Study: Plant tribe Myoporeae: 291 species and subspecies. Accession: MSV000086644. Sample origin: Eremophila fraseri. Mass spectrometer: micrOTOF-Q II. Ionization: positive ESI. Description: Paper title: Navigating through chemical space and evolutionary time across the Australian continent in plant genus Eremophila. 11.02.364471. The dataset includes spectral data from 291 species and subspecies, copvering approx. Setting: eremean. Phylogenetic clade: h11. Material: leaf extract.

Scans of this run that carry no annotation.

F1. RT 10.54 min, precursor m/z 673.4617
355.2503 116
338.2420 62
337.2383 280
320.2283 182
319.2254 999
303.2314 33
302.2208 93
301.2147 407
283.2078 68
275.2339 42
273.2209 88
255.2128 47

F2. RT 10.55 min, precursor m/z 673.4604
356.2459 35
355.2476 162
338.2406 67
337.2370 269
320.2287 221
319.2274 999
302.2166 115
301.2129 455
283.2056 53
273.2206 71
255.2096 62

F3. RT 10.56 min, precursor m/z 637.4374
320.2292 163
319.2248 999
303.2343 68
302.2793 58
302.2192 187
301.2158 732
283.2043 201
275.2370 71
273.2202 148
265.1876 56
255.2115 103
199.1437 54
177.1349 52
149.1335 55
135.1094 61
135.0824 98
133.1019 43
121.0985 56

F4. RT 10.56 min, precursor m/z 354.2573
301.2157 792
255.2094 621
175.1483 718
161.1304 648
159.1177 458
149.1327 484
147.1160 643
145.1021 421
135.1176 806
133.1019 542
123.1179 524
121.1011 776
119.0849 609
109.1012 746
107.0853 999
95.0862 797
93.0693 601
81.0688 768

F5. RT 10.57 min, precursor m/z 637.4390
320.2321 229
319.2269 999
303.2216 146
302.2694 71
302.2171 176
301.2140 850
284.2016 50
283.2071 155
275.2335 53
273.2257 74
257.2225 52
255.2170 132
213.1687 57
177.1284 56
149.1319 69
135.0826 78
121.0995 62
95.0845 56

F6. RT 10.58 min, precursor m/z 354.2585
301.2163 786
283.2017 364
255.2095 488
175.1471 681
161.1315 588
149.1330 709
147.1164 474
135.1168 646
133.1009 533
123.1159 642
121.0999 824
119.0848 594
109.1017 727
107.0845 891
105.0716 353
95.0843 999
93.0700 551
81.0693 616

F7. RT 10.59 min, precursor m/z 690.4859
355.2457 32
337.2375 80
320.2265 232
319.2265 999
301.2133 189
283.1978 37

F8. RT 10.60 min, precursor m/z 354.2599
301.2198 541
255.2098 290
199.1487 358
175.1486 438
161.1318 506
159.1141 290
149.1310 482
147.1178 377
135.1171 614
133.0994 406
123.1164 466
121.1008 480
119.0841 488
109.1010 774
107.0849 999
95.0859 682
93.0707 425
81.0687 594

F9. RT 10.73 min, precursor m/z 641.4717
321.2366 72
304.2344 303
303.2321 999
285.2236 230
257.2205 188
247.1648 154
233.1508 79
219.1368 68
207.1354 81
193.1187 125
179.1087 82
163.1509 109
149.1302 163
123.1155 83
121.1019 137
109.1003 118
95.0878 84
81.0688 114

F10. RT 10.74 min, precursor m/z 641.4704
304.2316 182
303.2307 999
285.2201 148
267.2053 61
257.2289 103
247.1685 107
221.1489 63
207.1384 149
193.1214 89
179.1062 64
177.1625 80
163.1458 72
149.1319 219
123.1195 54
121.1021 143
109.1008 117
95.0862 88
81.0750 51

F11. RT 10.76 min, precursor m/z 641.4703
304.2320 206
303.2303 999
285.2207 145
257.2228 154
247.1692 138
233.1505 79
221.1490 102
207.1345 80
193.1196 131
179.1055 89
163.1483 69
149.1315 270
135.1176 58
123.1181 67
121.1012 80
109.1025 150
95.0874 65
81.0693 68

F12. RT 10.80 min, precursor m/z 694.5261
424.3006 50
359.2361 72
357.2845 69
356.2720 140
338.2822 117
337.2250 59
322.2389 77
321.2451 85
319.2443 77
304.2399 236
303.2319 999
285.2192 101
257.2287 120
221.1373 50
193.1156 59
179.1050 84
149.1325 77
95.0830 68

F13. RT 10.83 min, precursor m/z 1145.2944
837.2060 50
772.4529 54
361.0929 137
311.1054 50
310.0947 214
309.0961 999
292.0964 53
291.1411 93
291.0852 243
239.0269 79
163.0395 60

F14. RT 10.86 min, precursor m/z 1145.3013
837.2222 69
631.2560 47
361.0952 104
311.0981 42
310.2087 47
310.0992 263
309.0980 999
292.0936 77
291.0901 297

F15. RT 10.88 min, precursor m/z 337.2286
199.1505 296
165.0890 493
161.1313 314
159.1163 500
147.1162 476
145.0995 410
137.0969 562
135.1171 563
133.1012 576
121.1005 919
119.0857 734
109.1003 767
107.0853 999
105.0680 330
95.0853 865
93.0694 588
81.0700 606
67.0524 300

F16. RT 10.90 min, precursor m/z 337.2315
199.1467 427
165.0923 353
161.1297 441
159.1173 794
147.1159 507
145.1007 469
137.0963 663
135.1157 601
133.1023 579
123.1135 354
121.1020 694
119.0856 812
109.1005 670
107.0848 993
105.0692 572
95.0847 999
93.0682 896
81.0693 897

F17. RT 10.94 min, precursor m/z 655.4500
337.2389 87
320.2313 282
319.2264 999
302.2188 211
301.2162 713
283.2017 201
273.2148 125
265.1910 64
255.2074 86
235.1675 55
213.1642 60
193.1230 38
175.1508 39
159.1188 47
149.1319 39
135.0796 98
133.1008 48
109.1000 50

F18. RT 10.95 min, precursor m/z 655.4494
338.2415 86
337.2333 140
320.2277 290
319.2258 999
303.2290 50
302.2181 228
301.2139 709
284.2109 70
283.2007 186
273.2194 104
265.1968 53
255.2072 67
235.1691 63
203.1400 50
199.1479 72
135.1189 55
123.1227 59
121.1053 54

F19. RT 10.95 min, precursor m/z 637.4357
320.2232 146
319.2254 999
302.2224 114
301.2123 527
284.2021 46
283.2064 169
275.2690 46
273.2198 85
265.1983 37
255.2090 133
177.1253 44
169.0807 46
145.1012 39
135.1225 86
135.0810 58
99.0405 43
95.0867 54
93.0681 60

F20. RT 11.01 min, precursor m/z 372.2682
304.2371 226
303.2334 999
285.2177 260
175.1466 250
161.1318 303
149.1303 328
147.1191 309
145.1029 278
135.1167 315
133.1026 314
123.1164 225
121.1019 470
119.0859 227
109.1011 422
107.0880 422
95.0843 679
93.0680 447
81.0701 349

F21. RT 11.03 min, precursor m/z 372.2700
304.2330 230
303.2309 999
285.2192 191
161.1273 242
159.1147 270
149.1310 329
147.1199 211
145.0972 270
135.1167 580
133.1026 389
123.1147 302
121.1008 494
119.0854 319
109.1009 380
107.0853 460
95.0856 930
93.0697 480
81.0691 434

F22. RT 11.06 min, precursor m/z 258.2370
213.1715 55
206.1975 79
205.1969 477
166.1094 49
150.1389 48
149.1306 748
136.1176 117
135.1152 516
124.1235 114
123.1163 999
109.1006 376
107.0849 108
97.1026 55
95.0840 168
93.0744 108
81.0692 171
79.0505 65
69.0798 76

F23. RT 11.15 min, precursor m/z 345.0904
331.0707 96
330.0712 699
312.0599 999
284.0885 175
247.1606 96
231.0668 102
153.0866 115

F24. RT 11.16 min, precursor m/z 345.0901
331.0833 151
330.0717 999
315.0443 123
314.0602 161
313.2000 114
313.0657 249
312.0617 666
284.0846 303
187.1408 135
183.1272 114
137.1120 142
135.1177 212
95.1146 161

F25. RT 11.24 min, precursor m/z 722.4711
354.2376 66
353.2299 223
335.2210 35
321.2310 33
320.2296 181
319.2247 999
317.2136 40
301.2147 121
283.2011 47

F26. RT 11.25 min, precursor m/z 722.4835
651.4250 31
354.2465 65
353.2327 256
335.2233 74
320.2299 196
319.2256 999
301.3565 35
301.2161 90

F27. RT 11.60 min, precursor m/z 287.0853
168.0360 100
167.0325 999
148.0530 34
147.0437 504
136.0287 31
123.0429 33
121.0987 31
119.0895 31
119.0486 133
91.0511 69

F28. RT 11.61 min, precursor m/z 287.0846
168.0355 105
167.0333 999
148.0483 42
147.0442 592
123.0493 38
119.0486 106
91.0574 32

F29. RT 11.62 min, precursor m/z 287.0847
168.0355 120
167.0338 999
148.0462 50
147.0440 611
123.0443 43
119.0480 118
107.0497 34

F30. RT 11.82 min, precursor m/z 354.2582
303.2290 381
301.2144 999
283.2045 571
255.2071 694
199.1538 357
161.1326 380
159.1153 515
147.1149 570
145.0988 448
135.1160 851
133.1005 545
123.1174 404
121.1001 660
119.0865 531
109.1002 737
107.0864 494
95.0857 543
81.0733 365

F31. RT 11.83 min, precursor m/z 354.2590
301.2143 999
283.2036 524
255.2097 466
199.1477 361
175.1480 294
161.1295 319
161.0951 366
147.1154 554
145.1016 353
135.1171 582
123.1198 275
121.1010 350
119.0855 387
109.1004 748
107.0849 439
95.0844 767
93.0688 529
81.0682 445

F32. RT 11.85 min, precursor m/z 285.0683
271.0522 202
270.1534 155
270.0416 253
242.0582 325
167.0336 999
165.0890 173
147.0409 392
135.1123 242
93.0690 269
85.0510 136

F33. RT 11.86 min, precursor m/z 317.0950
177.0531 519
167.0337 999
161.1311 153
161.0958 167
159.1163 183
147.1171 110
145.1002 162
145.0286 197
135.1167 242
133.0999 159
121.1024 162
119.0858 177
107.0849 276
105.0671 159
95.0850 229
93.0697 338
81.0677 237
67.0528 139

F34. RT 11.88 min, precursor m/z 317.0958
177.0546 662
167.0334 999
159.1147 137
147.1187 107
145.1023 140
145.0277 287
135.1163 162
133.1020 171
123.1165 109
121.1017 154
119.0835 198
109.1013 148
107.0850 253
105.0725 105
95.0855 143
93.0700 238
91.0522 104
81.0707 130

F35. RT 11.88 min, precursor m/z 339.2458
304.2309 295
303.2295 999
285.2252 364
201.1633 247
201.1242 254
175.1488 195
161.1322 216
147.1169 429
135.1174 225
133.1002 416
123.1169 251
123.0809 268
121.1016 228
111.0806 249
109.1008 394
107.0864 214
95.0871 394
81.0695 265

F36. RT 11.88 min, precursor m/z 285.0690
271.0925 144
271.0542 210
270.0483 679
243.0591 273
242.0598 461
225.1614 150
215.1671 161
167.0322 999
155.0787 176
147.0407 544
145.1055 170
133.1205 167
121.0932 193
105.1018 176
81.0672 204

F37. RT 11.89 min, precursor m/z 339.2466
304.2366 188
303.2296 999
285.2232 317
267.2107 202
219.1682 200
219.1386 195
201.1600 296
147.1191 331
135.1172 284
133.1003 259
123.1141 233
123.0791 246
121.1006 223
119.0857 207
109.1010 328
107.0852 250
95.0852 261
81.0701 242

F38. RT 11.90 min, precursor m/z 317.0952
177.0547 738
167.0332 999
161.0953 187
159.1161 206
147.1152 299
145.1004 337
145.0279 266
135.1145 459
133.1012 352
121.0993 271
119.0851 250
109.1001 268
107.0859 370
105.0696 275
95.0857 409
93.0701 366
81.0695 354
79.0540 167

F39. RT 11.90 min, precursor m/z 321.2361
173.1328 382
161.1328 440
159.1155 519
147.1178 609
145.0999 598
135.1161 755
133.1010 611
131.0843 419
123.1173 501
121.1023 730
119.0856 545
111.0801 509
109.1005 726
107.0855 761
105.0680 412
95.0855 999
93.0713 638
81.0691 836

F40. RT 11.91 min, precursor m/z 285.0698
270.1323 270
270.0459 463
242.0525 999
239.1912 298
225.0927 307
201.1439 316
173.1065 380
171.1145 289
167.0304 871
163.0551 243
161.1291 275
159.1153 554
147.0582 394
125.0422 224
117.1163 247
109.1030 440
83.0969 307
81.0699 307

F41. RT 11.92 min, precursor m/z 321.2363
219.1373 292
173.1301 456
161.1314 472
159.1160 408
147.1171 542
145.1012 375
135.1160 467
133.1012 525
123.1150 385
121.1000 767
119.0848 549
111.0807 291
109.1002 825
107.0858 701
105.0701 429
95.0850 999
93.0697 600
81.0687 684

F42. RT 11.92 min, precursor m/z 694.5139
361.2337 189
359.2211 156
351.2674 57
339.2538 267
338.2341 66
337.2440 47
324.2718 48
323.3164 51
323.2445 74
322.2466 223
321.2391 999
320.2411 51
319.2269 138
304.2385 87
303.2306 738
302.2266 60
301.2464 47
301.2061 60

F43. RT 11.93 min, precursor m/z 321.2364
173.1308 363
161.1331 266
159.1165 338
149.1325 274
147.1160 538
145.1008 447
135.1163 610
133.1010 471
123.1168 396
121.1012 647
119.0848 524
109.1008 790
107.0854 715
105.0695 460
95.0850 999
93.0694 574
81.0699 800
67.0538 291

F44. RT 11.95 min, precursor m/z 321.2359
173.1314 370
161.1320 320
159.1185 312
149.1315 325
147.1177 541
145.1006 380
135.1165 577
133.1008 558
123.1165 317
121.1001 614
119.0857 490
109.0998 786
107.0852 738
105.0698 395
95.0855 999
93.0700 503
81.0695 558
69.0691 340

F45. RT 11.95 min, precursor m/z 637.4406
321.2411 107
320.2267 206
319.2277 875
303.2263 235
302.2143 235
301.2151 999
283.2020 134
273.2210 280
255.2137 303
245.1513 93
219.1380 60
213.1662 88
209.1134 86
149.0927 62
135.1171 84
109.0988 75
95.0868 69
81.0684 98

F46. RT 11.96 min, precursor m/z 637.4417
321.2348 92
320.2284 228
319.2282 959
303.2292 181
302.2175 309
301.2157 999
283.2064 207
274.2226 124
273.2199 312
263.1635 88
256.2141 94
255.2099 302
245.1529 96
231.2096 85
219.1344 94
213.1673 164
209.1194 120
149.1324 97

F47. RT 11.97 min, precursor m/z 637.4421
321.2418 98
320.2349 145
319.2242 956
303.2329 145
302.2188 174
301.2127 999
283.2063 140
273.2233 500
256.2185 85
255.2090 485
245.2266 94
245.1581 106
231.2039 80
213.1643 90
209.1161 120
149.1321 119
109.1015 119
95.0849 111

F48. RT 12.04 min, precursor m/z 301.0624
241.0413 276
213.1245 285
209.1375 306
205.1126 268
173.1296 344
171.1426 263
159.1211 485
131.0842 255
123.0827 298
121.1024 323
119.0855 374
109.0987 429
107.0866 612
105.0676 476
95.0857 999
93.0687 672
91.0507 391
81.0698 599

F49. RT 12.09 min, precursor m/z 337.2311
301.2126 402
255.2117 394
175.1474 498
161.1370 387
149.1320 356
149.0955 341
147.1158 719
135.1174 535
133.1010 519
121.1000 465
119.0861 709
109.1006 419
107.0848 999
105.0696 314
95.0866 652
93.0692 799
83.0840 340
81.0686 760

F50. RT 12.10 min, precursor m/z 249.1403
165.0898 68
151.1071 73
149.0911 108
149.0581 235
147.0754 145
130.0763 56
121.1057 67
121.0622 202
119.0857 153
111.0413 148
109.0655 88
107.0873 116
105.0674 89
97.0310 63
93.0692 84
91.0530 68
85.0611 65
83.0485 999

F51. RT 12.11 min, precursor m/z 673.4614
338.2423 118
337.2353 432
321.2409 151
320.2294 234
319.2239 999
303.2325 406
302.2246 131
301.2154 659
283.2086 113
273.2206 160
255.2090 121
193.1217 60
179.1417 70
161.1309 56
123.1156 52
121.0995 52
109.0991 76
95.0857 54

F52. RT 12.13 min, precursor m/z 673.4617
338.2415 68
337.2364 447
321.2358 139
320.2285 237
319.2255 999
304.2359 61
303.2332 398
302.2198 179
301.2160 634
283.2082 120
275.2304 65
273.2199 145
257.2266 74
255.2077 145
163.1433 63
147.1146 58
135.1176 78
123.1157 65

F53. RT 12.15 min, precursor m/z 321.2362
303.2295 638
161.1329 818
159.1172 378
151.1112 389
149.1321 356
147.1158 858
137.0954 421
135.1172 470
133.1003 435
123.1160 477
121.1000 742
119.0866 367
109.1001 681
107.0850 881
105.0696 441
95.0851 999
93.0698 613
81.0693 730

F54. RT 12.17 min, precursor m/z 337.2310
255.2093 416
175.1466 470
161.1299 556
149.1306 381
147.1173 603
145.1001 373
135.1161 537
133.0990 663
131.0841 371
123.1156 379
121.1008 579
119.0841 509
109.1001 566
107.0849 999
105.0686 463
95.0856 869
93.0701 603
81.0705 528

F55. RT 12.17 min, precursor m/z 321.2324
303.2317 371
161.1352 532
159.1196 289
149.1307 522
149.0946 300
147.1167 539
137.0951 385
135.1174 452
133.1025 479
123.1153 436
121.0993 505
119.0850 343
109.1022 632
107.0854 999
105.0690 280
95.0864 839
93.0685 433
81.0701 882

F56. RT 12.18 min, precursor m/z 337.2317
255.2103 422
199.1472 342
175.1488 340
161.1342 345
149.1306 444
147.1173 412
135.1164 690
133.0993 683
131.0838 305
123.1170 318
121.1008 680
119.0846 429
109.1007 581
107.0852 999
105.0691 393
95.0849 803
93.0697 592
81.0693 846

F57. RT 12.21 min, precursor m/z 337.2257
199.1475 494
173.1326 382
161.1321 421
159.1165 500
147.1156 558
145.1000 433
135.1164 551
133.1018 626
131.0860 503
123.1160 422
121.1000 774
119.0851 646
109.1012 690
107.0855 863
105.0695 409
95.0852 999
93.0689 692
81.0698 919

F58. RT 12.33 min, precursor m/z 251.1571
119.0854 67
93.0674 59
91.0526 39
85.0651 118
84.0515 122
83.0486 999
79.0552 33

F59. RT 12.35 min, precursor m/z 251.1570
167.1065 138
131.0862 42
125.0572 82
121.1012 100
119.0855 57
111.0452 52
107.0859 48
105.0729 49
97.0645 39
93.0700 66
86.0665 54
85.0647 999
84.0536 60
83.0488 542
81.0719 39
79.0541 81
67.0522 34
57.0696 58

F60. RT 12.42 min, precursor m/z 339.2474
303.2251 204
175.1475 234
161.1343 491
149.1295 324
147.1155 521
135.1169 409
133.1010 282
131.0855 240
123.1160 210
121.0998 999
119.0840 424
111.0782 190
109.1007 789
107.0853 830
105.0690 516
95.0845 574
93.0694 473
81.0687 539

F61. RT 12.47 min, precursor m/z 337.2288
303.2326 313
175.1487 325
161.1332 519
161.0930 303
147.1183 586
145.0984 357
135.1154 449
133.0994 459
131.0852 425
123.1162 565
121.1008 859
119.0844 689
109.0997 990
107.0880 609
105.0685 354
95.0850 999
93.0707 553
81.0694 594

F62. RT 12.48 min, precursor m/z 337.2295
199.1517 304
177.1632 297
161.1309 550
159.1152 449
147.1149 817
145.1008 371
135.1189 510
133.0977 414
131.0842 491
123.1168 585
121.0998 914
119.0847 455
109.1010 999
107.0857 585
105.0684 483
95.0856 813
93.0692 659
81.0698 561

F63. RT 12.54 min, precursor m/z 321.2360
285.2168 566
201.1612 430
161.1320 422
149.1311 432
147.1176 846
145.0995 501
135.1166 483
133.1010 525
123.1154 497
123.0786 505
121.0989 629
119.0863 552
109.1006 999
107.0856 591
105.0709 429
95.0864 636
93.0708 534
81.0675 518

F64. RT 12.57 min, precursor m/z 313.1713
301.0638 47
300.0609 999
272.0697 62
243.0969 35
213.0871 31
189.0885 146
161.0954 56
144.0935 31
143.0819 41
125.1021 33

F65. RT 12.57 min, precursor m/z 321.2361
303.2330 467
285.2171 465
201.1628 447
173.1305 600
159.1141 415
149.1293 422
147.1154 999
145.0995 460
133.1026 714
123.1158 666
121.1004 636
119.0844 488
111.0821 489
109.1008 884
107.0830 636
95.0844 870
93.0696 683
81.0700 506

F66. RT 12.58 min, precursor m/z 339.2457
303.2301 999
285.2203 389
267.2076 304
201.1609 334
173.1314 299
149.1318 247
147.1158 375
145.1028 231
135.1156 365
133.1027 342
123.0801 253
121.1000 327
119.0854 236
109.1004 452
107.0850 463
95.0847 510
93.0692 339
81.0690 315

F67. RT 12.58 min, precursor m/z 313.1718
301.0715 73
300.1487 62
300.0625 999
299.0582 36
272.0592 92
257.0446 46
229.1857 40
191.1024 61
190.0937 50
189.0912 448
174.0655 69
161.0948 149
143.0830 71
133.0975 68
129.0866 42
109.1011 37
107.0876 42
95.0858 40

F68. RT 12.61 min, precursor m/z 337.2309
303.2288 357
165.0902 375
161.1313 355
149.1324 396
147.1154 417
145.0997 357
137.0952 999
135.1149 427
133.1001 511
123.1164 438
121.1012 490
119.0858 769
109.1008 568
107.0855 845
105.0703 487
95.0852 684
93.0699 592
81.0690 722

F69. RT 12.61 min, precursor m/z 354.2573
301.2175 270
283.2062 268
199.1464 341
173.1344 195
165.0916 770
161.1308 204
149.1328 304
147.0768 206
137.0952 999
135.1161 369
123.0769 222
121.0997 346
119.0846 519
111.0433 185
109.0995 235
107.0834 466
95.0844 350
93.0706 360

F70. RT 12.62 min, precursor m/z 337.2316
199.1457 339
173.1324 327
165.0916 453
159.1176 371
149.1315 373
147.1171 511
137.0955 999
135.1173 446
133.1012 525
121.1016 608
119.0852 854
111.0801 325
109.1007 695
107.0850 922
105.0699 408
95.0847 843
93.0688 653
81.0692 695

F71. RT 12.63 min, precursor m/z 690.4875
354.2605 110
338.2400 198
337.2363 999
320.2314 114
319.2256 610
302.2133 32
301.2109 163
283.2015 34

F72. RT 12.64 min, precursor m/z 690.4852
354.2600 66
338.2378 223
337.2350 999
320.2268 126
319.2251 495
301.2140 110
165.0921 34

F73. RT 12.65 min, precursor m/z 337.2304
165.0895 442
159.1157 275
149.1337 246
147.1149 261
145.0998 285
137.0956 999
135.1163 321
133.1002 370
121.1004 544
119.0855 872
111.0794 246
109.1002 533
109.0634 267
107.0853 880
105.0697 234
95.0848 536
93.0689 587
81.0689 380

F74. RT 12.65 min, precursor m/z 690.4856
354.2641 54
338.2388 238
337.2360 999
320.2315 92
319.2247 449
301.2137 88
165.0906 33
